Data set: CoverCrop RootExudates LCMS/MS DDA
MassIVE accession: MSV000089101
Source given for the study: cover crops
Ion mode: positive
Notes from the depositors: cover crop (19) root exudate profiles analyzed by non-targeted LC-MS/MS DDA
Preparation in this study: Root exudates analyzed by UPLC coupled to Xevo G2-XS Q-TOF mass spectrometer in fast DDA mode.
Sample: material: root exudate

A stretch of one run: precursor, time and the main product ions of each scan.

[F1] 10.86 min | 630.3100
105.069 835
105.078 506
106.079 465
117.090 287
117.096 288
133.084 999
133.094 657
220.971 356
239.117 356
246.847 342
253.156 246
291.032 287
323.213 246
385.189 356
387.184 329
390.240 260
401.163 260
456.889 301
489.314 246
503.256 452
505.108 274
509.042 329
529.200 301
551.310 685
563.170 301
564.788 356
587.485 424
598.303 246
600.335 575
600.816 301
601.320 274
608.297 246
608.314 287
612.042 274

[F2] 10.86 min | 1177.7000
552.332 333
826.348 536
856.026 370
891.610 444
933.194 389
939.149 389
995.866 370
1016.013 333
1080.987 352
1093.835 333
1094.936 370
1095.908 444
1109.577 333
1110.225 481
1115.042 518
1137.986 333
1160.503 999

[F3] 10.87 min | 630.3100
105.072 362
121.065 327
133.090 672
148.959 379
162.046 345
177.083 345
205.077 637
218.115 431
233.056 345
313.200 413
375.713 345
419.277 345
471.100 413
473.287 482
481.356 999
484.029 413
485.717 345
502.404 482
504.153 500
513.406 465
551.331 362
562.392 396
571.134 362
586.043 431
589.370 327
600.320 431
600.835 517
602.332 482
607.356 345
608.316 345
608.815 500

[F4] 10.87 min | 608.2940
103.064 300
105.072 981
126.899 285
175.070 300
205.128 485
225.124 285
247.100 571
265.048 385
319.894 371
331.013 343
385.178 357
391.203 528
408.928 285
415.034 271
429.093 385
477.125 400
500.037 371
511.237 300
526.113 485
553.360 271
562.377 300
563.288 371
563.640 271
578.329 385
586.794 343
590.099 442
591.324 314
608.303 999

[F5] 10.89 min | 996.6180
87.045 17
89.061 20
133.082 16
133.093 31
177.110 53
265.171 17
309.184 20
309.198 20
313.175 26
329.173 16
329.181 27
329.196 20
373.216 46
385.216 21
415.217 19
419.251 37
485.316 20
486.294 19
549.322 20
584.851 17
639.145 16
640.909 18
698.394 16
709.937 18
710.107 18
747.390 27
847.484 20
915.889 16
917.538 38
951.435 24
959.186 18
978.754 19
979.578 165
980.559 63
980.615 53
996.605 999

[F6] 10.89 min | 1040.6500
105.068 128
177.109 123
197.102 313
221.147 123
271.177 123
313.185 159
326.193 97
329.190 143
355.247 159
451.232 102
477.278 364
478.292 102
479.290 102
503.112 108
512.077 113
522.294 118
529.313 97
530.338 102
555.768 102
644.868 256
666.868 138
714.285 184
731.419 97
747.914 379
813.643 102
945.946 97
974.145 118
980.555 102
1010.238 128
1023.542 97
1023.581 110
1023.624 999
1024.577 108
1024.623 841
1024.672 186
1034.390 133

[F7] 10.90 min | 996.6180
89.058 15
89.071 27
131.065 17
133.087 17
137.015 15
175.110 14
223.108 14
253.157 29
279.155 18
297.159 15
327.176 26
329.184 26
375.221 13
378.099 13
477.299 45
485.281 15
503.301 16
522.441 16
617.087 17
663.016 16
697.415 28
724.514 30
724.857 15
772.467 18
830.426 15
864.870 15
875.519 13
876.514 28
876.543 18
974.422 15
977.385 15
977.998 17
979.566 83
980.594 106
994.623 19
996.606 999

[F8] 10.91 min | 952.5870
105.070 24
131.084 51
133.085 137
144.135 36
177.109 84
221.148 54
265.163 35
313.177 55
329.195 56
329.209 32
373.219 88
397.247 45
419.236 24
419.246 47
432.254 42
445.257 32
477.273 75
479.266 21
526.912 38
549.327 21
607.332 23
727.415 37
737.491 26
751.707 37
831.473 68
831.506 26
832.500 111
861.953 26
869.525 28
907.938 27
935.526 51
935.566 238
936.562 74
937.558 32
952.573 999
952.597 398

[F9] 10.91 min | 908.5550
105.077 125
131.087 66
133.088 102
134.096 26
175.100 73
175.113 33
177.116 46
219.128 31
221.135 32
265.161 77
265.178 52
309.195 60
327.169 48
329.184 26
329.210 27
330.194 26
415.251 31
418.258 41
423.983 120
521.311 56
662.103 33
684.420 45
726.771 27
736.848 32
758.428 36
787.470 222
789.458 26
820.773 27
825.931 26
837.438 72
891.331 34
891.519 310
891.559 109
891.608 32
892.532 284
908.550 999

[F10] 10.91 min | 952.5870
89.067 156
105.072 245
133.086 911
251.141 143
265.158 248
297.165 150
327.181 176
329.182 182
329.200 300
341.243 156
385.173 189
469.330 143
492.728 176
505.086 143
505.263 156
505.306 228
535.335 150
593.345 274
604.303 182
607.962 189
610.366 163
648.905 215
697.417 143
712.503 169
727.437 182
777.147 267
797.392 169
832.470 176
832.512 332
931.884 196
935.540 999
935.570 416
936.550 475
936.579 360
937.565 215
943.248 150

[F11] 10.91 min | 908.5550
105.070 22
105.079 86
133.086 151
157.102 37
193.129 37
221.139 69
222.153 36
225.131 27
235.143 30
300.144 26
309.203 37
329.195 88
353.219 62
372.205 28
373.203 24
398.257 23
473.286 26
477.284 65
506.324 40
523.308 24
527.144 32
639.357 33
654.204 25
663.349 36
683.394 41
697.411 25
698.428 29
787.475 224
801.098 31
847.478 30
890.568 24
891.538 328
892.505 43
892.524 101
892.555 97
908.547 999

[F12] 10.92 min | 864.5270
89.061 75
131.093 98
133.087 317
133.096 146
175.103 193
175.112 183
177.112 341
221.141 105
223.151 95
274.035 83
329.195 448
373.220 173
400.238 85
417.249 180
457.044 68
477.281 185
520.156 68
535.311 68
579.487 100
639.358 77
639.381 218
640.389 99
692.658 70
699.435 193
743.409 97
743.443 647
744.444 138
798.749 165
829.463 108
847.499 446
848.363 93
848.489 125
848.517 349
849.217 185
860.547 83
864.536 999

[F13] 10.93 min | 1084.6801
103.059 50
177.112 46
244.163 52
265.166 35
329.196 72
353.221 39
373.216 39
435.488 35
477.282 41
655.408 39
698.425 35
699.235 64
722.392 39
787.558 74
837.248 64
920.532 45
947.616 41
958.558 35
962.925 39
971.505 45
973.295 70
986.753 35
988.085 39
1008.503 37
1061.142 35
1066.452 41
1067.619 118
1067.666 35
1068.615 48
1081.804 39
1084.669 999

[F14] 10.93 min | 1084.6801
353.209 272
399.222 272
477.269 439
534.048 272
830.556 363
888.021 303
930.868 272
934.617 303
985.005 303
1000.394 303
1031.609 288
1067.609 999
1079.063 424

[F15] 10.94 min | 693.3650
133.088 456
171.060 385
184.074 999
304.888 350
400.209 333
401.148 350
407.745 421
411.333 421
420.882 350
433.224 350
461.263 315
484.123 350
556.300 333
573.111 315
592.309 578
593.272 491
613.241 350
648.320 438
662.507 350
676.457 683
680.609 421
681.354 315

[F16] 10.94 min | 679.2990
162.125 512
239.869 845
289.230 461
315.711 666
359.224 564
385.181 512
386.193 999
424.320 615
470.426 538
538.972 666
551.098 512
558.662 692
562.256 512
576.876 871
599.328 461
599.348 461
661.395 589
661.442 461

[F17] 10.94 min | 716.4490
117.103 297
213.136 178
255.163 137
258.827 119
261.211 148
307.044 148
355.285 125
385.171 107
424.812 119
427.125 125
435.247 172
438.986 113
466.032 137
467.881 137
499.291 107
589.018 172
645.805 131
653.387 137
672.388 125
699.397 113
716.441 999

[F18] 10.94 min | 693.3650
113.057 307
117.087 384
118.061 307
155.118 568
184.075 999
203.131 461
245.132 369
265.199 307
303.138 369
306.107 292
307.229 292
372.132 307
385.188 323
423.958 630
454.944 369
482.317 384
540.710 522
548.406 277
556.260 615
559.819 292
579.747 323
588.931 277
592.406 338
611.956 277
625.697 446
641.431 461
648.986 568
652.257 338
653.304 307
665.363 353
674.083 399
676.230 338

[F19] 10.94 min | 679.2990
133.083 34
219.218 43
247.135 62
281.134 34
311.256 65
319.216 34
336.245 31
464.680 31
522.386 31
537.223 74
550.066 48
576.417 31
595.592 45
645.442 31
663.411 41
679.308 999

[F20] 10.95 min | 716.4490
133.089 39
163.074 29
171.081 40
178.125 32
348.146 34
351.132 32
386.183 34
421.100 82
440.816 53
445.131 29
464.333 29
470.146 32
508.284 42
576.232 31
589.372 118
641.036 39
663.603 31
677.009 40
693.822 29
696.813 34
716.456 999

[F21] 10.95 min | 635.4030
117.955 298
175.138 268
203.085 298
252.870 611
293.175 268
359.220 581
375.330 999
437.257 328
511.023 268
533.003 343
537.251 671
548.216 358
552.021 328
565.774 343
573.451 283
595.281 343
603.877 388
618.438 298
623.284 268
628.088 283

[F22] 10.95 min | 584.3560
165.133 300
203.099 649
204.987 316
218.966 333
225.880 300
248.078 649
271.253 383
297.204 400
346.126 333
391.167 999
411.294 383
438.314 333
439.291 316
457.254 316
478.987 300
521.397 316
569.982 316

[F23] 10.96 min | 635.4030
95.086 26
176.073 35
203.137 29
210.120 46
232.173 30
247.104 49
248.043 83
271.169 30
278.041 26
284.811 35
339.296 60
352.018 41
385.182 60
407.276 30
425.979 46
471.953 29
474.690 28
495.079 29
498.807 67
534.215 33
539.424 57
549.930 29
550.898 29
552.977 32
556.443 52
565.233 29
589.382 67
590.005 42
605.639 33
606.385 48
608.362 42
635.412 999

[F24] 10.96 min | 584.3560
56.944 215
89.060 177
127.071 205
208.204 252
245.110 168
247.266 187
302.086 476
306.959 168
316.305 336
317.187 233
332.240 280
379.203 999
385.173 187
398.702 224
403.038 224
406.771 168
425.167 168
464.568 215
513.291 205
519.380 224
543.313 215

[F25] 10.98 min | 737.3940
112.113 595
115.077 785
156.079 452
223.089 428
367.201 523
372.194 476
384.788 428
407.124 523
418.904 428
433.288 690
453.053 690
484.857 500
607.049 452
643.849 880
644.333 547
653.170 500
680.259 571
691.342 999
696.480 571

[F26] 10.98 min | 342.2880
84.958 500
95.086 257
107.971 414
123.114 286
144.944 328
164.937 343
174.130 529
181.956 257
197.131 257
199.138 257
201.083 314
218.072 286
230.045 628
232.116 371
283.066 300
301.085 357
301.104 728
302.732 257
335.940 257
342.283 999

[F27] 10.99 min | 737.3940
147.001 66
340.208 84
343.194 75
351.107 60
386.306 54
413.219 69
419.173 60
479.357 54
536.182 111
556.501 54
615.108 72
621.017 72
629.393 63
639.506 54
652.862 54
667.437 72
678.463 54
695.468 72
697.382 66
737.397 999

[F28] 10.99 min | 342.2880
100.073 259
116.059 196
121.071 419
171.871 303
175.113 259
184.137 223
208.207 277
217.048 277
247.158 178
266.996 214
269.139 214
271.102 187
301.069 232
301.091 999
301.146 196
302.072 348
302.263 205
325.223 196
342.283 178

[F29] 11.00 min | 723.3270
266.034 30
283.100 37
305.255 37
348.207 24
385.182 56
401.160 27
409.074 45
475.768 30
479.013 22
484.910 30
496.137 29
503.088 26
535.183 22
538.853 25
590.160 34
630.105 83
662.175 39
667.162 22
682.419 44
723.336 999

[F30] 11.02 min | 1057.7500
491.363 452
552.889 500
558.308 428
624.083 737
672.303 999
896.014 785
912.566 523
916.530 880
1028.488 619
1031.289 619
1039.829 428

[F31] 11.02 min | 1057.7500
269.135 630
336.058 761
469.158 652
663.925 413
701.501 500
719.691 999
894.706 413
933.181 565
954.800 434
976.863 391
984.552 391
989.219 434
991.101 413
991.849 434
1024.539 608

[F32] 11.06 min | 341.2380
85.105 279
100.037 264
100.080 793
129.996 264
139.042 397
151.115 294
155.014 294
157.053 543
165.049 353
167.071 353
181.078 309
228.163 309
237.022 279
238.157 279
251.057 661
253.093 264
267.215 735
270.218 264
281.132 294
282.944 353
295.146 279
301.038 441
301.076 984
301.092 999
326.212 279

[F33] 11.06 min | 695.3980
82.942 49
123.119 49
306.831 47
344.944 49
400.116 44
421.381 54
423.880 47
437.191 61
465.042 49
492.150 69
492.843 47
497.159 44
530.318 49
573.724 84
619.340 81
621.904 47
634.988 44
637.119 47
655.427 49
695.398 999

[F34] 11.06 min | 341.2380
95.086 86
153.020 55
153.052 71
154.994 55
175.115 59
188.095 55
191.109 157
222.115 74
222.892 68
223.093 74
225.076 92
240.100 80
247.122 77
252.154 62
263.207 96
264.155 62
285.148 102
295.148 65
299.225 55
301.083 999
301.110 62
301.169 74
309.174 157
313.153 154
324.186 59

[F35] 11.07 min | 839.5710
229.146 91
385.236 52
476.755 69
538.860 66
579.617 50
618.032 58
639.364 91
670.686 50
707.362 52
711.350 50
716.912 50
774.193 55
775.421 55
831.948 52
839.568 999

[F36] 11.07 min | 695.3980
100.119 45
175.141 39
227.209 87
317.056 79
321.216 37
325.145 52
341.813 70
393.107 39
410.184 89
431.256 41
435.240 39
443.145 41
496.312 46
528.947 35
531.850 43
533.131 35
555.346 46
613.597 41
639.399 64
658.278 39
682.275 37
689.763 56
695.398 999

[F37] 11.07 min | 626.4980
107.970 198
134.087 207
201.090 189
201.157 522
219.132 180
271.144 216
283.120 162
302.214 243
307.226 162
325.166 243
361.274 216
373.319 162
376.187 999
402.985 216
419.347 180
422.872 162
454.322 189
455.315 162
475.265 162
476.202 234
542.646 171
544.212 180
582.377 171
585.254 189
591.367 180
607.348 162
614.371 198

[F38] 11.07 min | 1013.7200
319.182 514
371.876 999
817.263 685
870.951 514
932.952 542

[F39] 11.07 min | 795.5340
259.081 533
309.145 488
407.133 466
412.796 466
414.110 400
545.883 533
662.386 533
701.242 844
703.797 555
707.477 666
711.222 444
712.383 444
732.227 488
734.265 400
750.436 777
755.390 555
767.989 400
774.414 444
786.640 711
789.240 999

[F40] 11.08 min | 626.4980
133.091 368
145.118 456
209.116 631
241.023 368
279.831 421
298.127 350
347.246 491
366.895 473
387.827 333
388.271 316
439.897 316
448.207 456
467.343 368
500.038 473
540.208 350
540.891 385
545.119 368
580.400 421
586.086 947
608.466 999
609.300 456
617.804 508
